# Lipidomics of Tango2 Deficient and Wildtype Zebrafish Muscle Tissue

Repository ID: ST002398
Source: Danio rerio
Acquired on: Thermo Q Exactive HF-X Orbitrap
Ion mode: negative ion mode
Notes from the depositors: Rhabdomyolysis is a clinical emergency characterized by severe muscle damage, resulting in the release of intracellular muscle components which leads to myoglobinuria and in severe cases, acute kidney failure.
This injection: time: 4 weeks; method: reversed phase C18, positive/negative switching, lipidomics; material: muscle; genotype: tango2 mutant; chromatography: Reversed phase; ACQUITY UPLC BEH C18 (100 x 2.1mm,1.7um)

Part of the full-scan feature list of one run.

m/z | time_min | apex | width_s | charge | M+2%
780.5944 | 10.96 | 4.6e6 | 6 | 1 | -
808.5654 | 10.96 | 2.8e6 | 6 | 1 | -
863.5231 | 10.96 | 1.5e6 | 22 | - | -
1609.1324 | 10.96 | 1.2e6 | 11 | - | -
974.6670 | 10.98 | 4.2e6 | 5 | 1 | -
1654.2049 | 10.98 | 3.5e6 | 6 | 1 | -
1630.1946 | 10.98 | 2.8e6 | 7 | 1 | -
535.5220 | 10.98 | 2.0e6 | 10 | - | -
1628.1738 | 10.98 | 1.3e6 | 10 | 1 | -
269.2487 | 10.98 | 1.0e6 | 17 | - | -
822.5312 | 10.98 | 9.4e5 | 17 | - | -
657.4884 | 10.98 | 9.3e5 | 34 | - | -
851.5659 | 11.00 | 3.4e6 | 15 | 1 | -
610.4987 | 11.00 | 2.6e6 | 6 | - | -
1163.7839 | 11.00 | 2.5e6 | 6 | 1 | -
726.5436 | 11.00 | 1.3e6 | 20 | - | -
1626.1952 | 11.00 | 1.1e6 | 13 | - | -
726.5908 | 11.00 | 1.1e6 | 5 | - | -
700.5320 | 11.00 | 9.3e5 | 5 | - | -
464.3154 | 11.02 | 4.9e6 | 6 | 1 | -
1553.1135 | 11.02 | 4.8e6 | 5 | - | -
842.5333 | 11.02 | 4.2e6 | 7 | 1 | 21
218.8525 | 11.02 | 4.0e6 | 20 | - | -
749.5117 | 11.02 | 3.9e6 | 26 | - | -
327.2335 | 11.02 | 3.8e6 | 7 | - | -
1560.1382 | 11.02 | 3.6e6 | 7 | 1 | -
826.5617 | 11.02 | 3.5e6 | 9 | 1 | -
1574.1623 | 11.02 | 2.7e6 | 12 | 1 | -
961.4815 | 11.02 | 2.3e6 | 5 | - | -
586.4983 | 11.02 | 1.9e6 | 11 | - | -
781.6258 | 11.02 | 1.7e6 | 6 | - | -
1545.1132 | 11.02 | 1.6e6 | 9 | - | -
1221.7874 | 11.02 | 1.3e6 | 6 | - | -
1598.1538 | 11.02 | 9.4e5 | 7 | - | -
862.5619 | 11.04 | 5.3e6 | 38 | - | -
813.6158 | 11.04 | 3.2e6 | 7 | - | -
753.5944 | 11.04 | 3.2e6 | 6 | - | -
865.6512 | 11.04 | 2.6e6 | 5 | - | -
1574.1491 | 11.04 | 2.6e6 | 15 | 1 | -
899.6065 | 11.04 | 2.5e6 | 5 | - | -
1115.7613 | 11.04 | 2.5e6 | 7 | 1 | -
446.3045 | 11.04 | 1.6e6 | 7 | - | -
1596.1924 | 11.04 | 1.3e6 | 9 | - | -
1509.1103 | 11.04 | 1.3e6 | 7 | - | -
473.2832 | 11.04 | 1.0e6 | 36 | - | -
1027.8698 | 11.04 | 9.2e5 | 23 | - | -
1583.1259 | 11.04 | 8.9e5 | 11 | - | -
1532.1487 | 11.04 | 8.6e5 | 9 | - | -
1281.8083 | 11.06 | 4.5e6 | 6 | 1 | -
868.6092 | 11.06 | 4.2e6 | 6 | 1 | -
1487.0947 | 11.06 | 2.8e6 | 9 | - | -
1492.1224 | 11.06 | 2.5e6 | 6 | - | -
1510.1177 | 11.06 | 1.9e6 | 7 | 1 | -
1494.0990 | 11.06 | 1.7e6 | 10 | - | -
279.2328 | 11.06 | 1.5e6 | 6 | - | -
1121.7723 | 11.06 | 1.5e6 | 11 | 1 | -
572.4327 | 11.06 | 1.3e6 | 4 | - | -
1619.2003 | 11.06 | 1.1e6 | 10 | - | -
714.5434 | 11.06 | 6.8e5 | 9 | - | -
1089.7450 | 11.08 | 5.3e6 | 6 | 1 | -
702.5468 | 11.08 | 1.9e6 | 5 | - | -
717.5935 | 11.08 | 1.6e6 | 6 | - | -
265.1481 | 11.08 | 1.6e6 | 25 | - | -
1499.1372 | 11.08 | 9.9e5 | 11 | - | -
929.4763 | 11.08 | 9.0e5 | 5 | - | -
1551.1630 | 11.10 | 4.3e6 | 6 | - | -
835.5836 | 11.10 | 1.8e6 | 12 | - | -
1580.1771 | 11.10 | 1.7e6 | 14 | - | -
739.5502 | 11.10 | 9.4e5 | 21 | - | -
915.5990 | 11.10 | 8.7e5 | 11 | - | -
671.5041 | 11.10 | 7.1e5 | 22 | - | -
704.5263 | 11.12 | 3.7e6 | 7 | 1 | -
803.5741 | 11.12 | 2.1e6 | 23 | - | -
873.6739 | 11.12 | 1.7e6 | 5 | - | -
1505.1385 | 11.12 | 1.3e6 | 6 | - | -
877.5835 | 11.12 | 1.2e6 | 18 | - | -
850.6441 | 11.12 | 8.3e5 | 5 | - | -
872.6212 | 11.14 | 4.0e6 | 7 | 1 | 22
1522.1639 | 11.14 | 3.7e6 | 6 | 1 | -
1497.1513 | 11.14 | 2.2e6 | 9 | 1 | -
871.6278 | 11.14 | 1.5e6 | 24 | - | -
1657.2089 | 11.14 | 7.8e5 | 9 | - | -
609.0344 | 11.14 | 7.6e5 | 55 | - | -
1512.1385 | 11.16 | 5.1e6 | 6 | 1 | -
756.5960 | 11.16 | 4.5e6 | 15 | 1 | -
1570.1228 | 11.16 | 4.4e6 | 7 | 1 | 64
1566.1537 | 11.16 | 4.3e6 | 7 | - | -
789.6168 | 11.16 | 4.2e6 | 5 | - | -
729.5934 | 11.16 | 3.7e6 | 6 | - | -
1553.1455 | 11.16 | 3.1e6 | 7 | - | -
1590.1813 | 11.16 | 2.6e6 | 7 | 1 | -
466.3308 | 11.16 | 1.7e6 | 7 | - | -
844.5675 | 11.16 | 1.6e6 | 7 | - | -
465.4322 | 11.16 | 1.6e6 | 7 | - | -
814.6481 | 11.16 | 1.2e6 | 6 | - | -
1614.1944 | 11.16 | 1.1e6 | 10 | 1 | -
1508.1368 | 11.16 | 1.1e6 | 5 | - | -
448.3201 | 11.16 | 7.4e5 | 5 | - | -
892.4819 | 11.16 | 5.9e5 | 5 | - | -
860.5448 | 11.18 | 4.5e6 | 7 | 1 | -
